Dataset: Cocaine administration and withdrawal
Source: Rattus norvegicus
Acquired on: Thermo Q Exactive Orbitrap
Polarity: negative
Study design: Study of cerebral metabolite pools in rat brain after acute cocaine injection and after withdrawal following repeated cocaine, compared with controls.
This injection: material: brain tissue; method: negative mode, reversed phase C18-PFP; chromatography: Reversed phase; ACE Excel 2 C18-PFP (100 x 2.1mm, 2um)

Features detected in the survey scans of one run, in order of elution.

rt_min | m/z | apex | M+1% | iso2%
2.15 | 593.3 | 6.2e3 | - | -
2.15 | 522.0 | 6.0e3 | - | -
2.15 | 830.1 | 5.8e3 | - | -
2.15 | 456.2 | 5.7e3 | - | -
2.15 | 668.2 | 5.6e3 | - | -
2.15 | 947.5 | 5.5e3 | - | -
2.15 | 534.2 | 5.4e3 | - | -
2.15 | 278.2 | 5.4e3 | - | -
2.16 | 608.2 | 3.7e4 | - | -
2.16 | 434.2 | 3.2e4 | 26 | -
2.16 | 253.1 | 1.8e4 | - | -
2.16 | 643.3 | 1.7e4 | - | -
2.16 | 854.3 | 1.6e4 | - | -
2.16 | 644.5 | 1.4e4 | - | -
2.16 | 657.8 | 1.2e4 | - | -
2.16 | 642.4 | 1.1e4 | - | -
2.16 | 848.5 | 1.1e4 | - | -
2.16 | 646.2 | 9.3e3 | - | -
2.16 | 645.2 | 9.2e3 | - | -
2.16 | 620.1 | 8.4e3 | - | -
2.16 | 683.3 | 7.8e3 | - | -
2.16 | 705.3 | 7.2e3 | - | -
2.16 | 496.3 | 7.0e3 | - | -
2.16 | 691.5 | 6.5e3 | - | -
2.16 | 97.0 | 6.0e3 | - | -
2.16 | 379.2 | 5.9e3 | - | -
2.16 | 473.2 | 3.4e4 | 36 | 23
2.16 | 638.4 | 3.2e4 | - | -
2.16 | 639.3 | 2.2e4 | - | -
2.16 | 706.0 | 2.1e4 | 42 | 19
2.16 | 640.3 | 1.7e4 | - | -
2.16 | 355.2 | 1.5e4 | - | -
2.16 | 637.3 | 1.4e4 | - | -
2.16 | 849.4 | 1.3e4 | - | -
2.16 | 562.1 | 1.3e4 | - | -
2.16 | 616.2 | 1.2e4 | - | -
2.16 | 249.1 | 1.2e4 | - | -
2.16 | 680.3 | 1.1e4 | - | -
2.16 | 548.1 | 1.1e4 | - | -
2.16 | 615.0 | 7.8e3 | - | -
